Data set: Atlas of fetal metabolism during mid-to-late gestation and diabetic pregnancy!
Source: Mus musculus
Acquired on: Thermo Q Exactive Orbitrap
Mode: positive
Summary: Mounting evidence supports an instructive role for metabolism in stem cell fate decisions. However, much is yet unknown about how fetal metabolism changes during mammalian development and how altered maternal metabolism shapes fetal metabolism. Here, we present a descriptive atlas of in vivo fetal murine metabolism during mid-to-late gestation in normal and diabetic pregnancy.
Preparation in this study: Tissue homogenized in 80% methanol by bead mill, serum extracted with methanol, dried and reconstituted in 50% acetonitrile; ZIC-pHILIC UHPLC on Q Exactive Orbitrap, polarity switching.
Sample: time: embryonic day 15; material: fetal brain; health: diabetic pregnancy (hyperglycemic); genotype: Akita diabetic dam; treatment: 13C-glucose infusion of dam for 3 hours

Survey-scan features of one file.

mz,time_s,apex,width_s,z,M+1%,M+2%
339.1012,754,2.0e5,20,1,10,-
789.2475,754,1.8e5,17,1,34,-
147.1328,754,1.7e5,23,1,8,-
212.0611,754,1.4e5,46,1,8,-
276.0696,754,1.3e5,20,1,15,-
492.1796,754,1.1e5,17,1,25,-
212.0541,754,9.0e4,17,-,-,-
687.1067,754,8.2e4,23,1,25,-
353.1169,754,7.3e4,20,-,-,-
258.0593,754,7.1e4,20,-,-,-
986.1914,754,6.4e4,13,-,-,-
681.0975,754,5.8e4,20,-,-,-
533.1616,754,5.5e4,20,-,-,-
679.2662,754,5.2e4,17,-,-,-
276.1941,754,5.2e4,553,-,-,-
643.1416,754,3.1e4,13,-,-,-
382.1982,754,3.0e4,29,-,-,-
367.1325,754,2.9e4,17,-,-,-
216.6306,754,2.6e4,20,-,-,-
80.5180,754,2.4e4,20,-,-,-
198.1114,754,2.4e4,26,-,-,-
240.0489,754,2.3e4,20,-,-,-
981.2346,754,2.0e4,13,-,-,-
355.1315,754,1.9e4,23,-,-,-
546.1561,754,1.9e4,13,-,-,-
468.2409,754,1.4e4,354,-,-,-
348.0703,754,1.3e4,16,-,-,-
439.2083,754,1.3e4,33,-,-,-
400.0513,754,1.2e4,13,-,-,-
421.3193,754,1.2e4,183,-,-,-
176.0332,754,1.1e4,23,-,-,-
743.1010,754,1.1e4,13,-,-,-
330.2004,754,1.0e4,87,-,-,-
636.2526,754,1.0e4,20,-,-,-
202.1429,754,8.9e3,82,-,-,-
147.0657,757,9.9e4,16,-,-,-
254.1685,757,8.7e4,23,1,13,-
322.0119,757,7.0e4,23,-,-,-
147.1608,757,6.9e4,17,-,-,-
212.1306,757,6.3e4,30,-,-,-
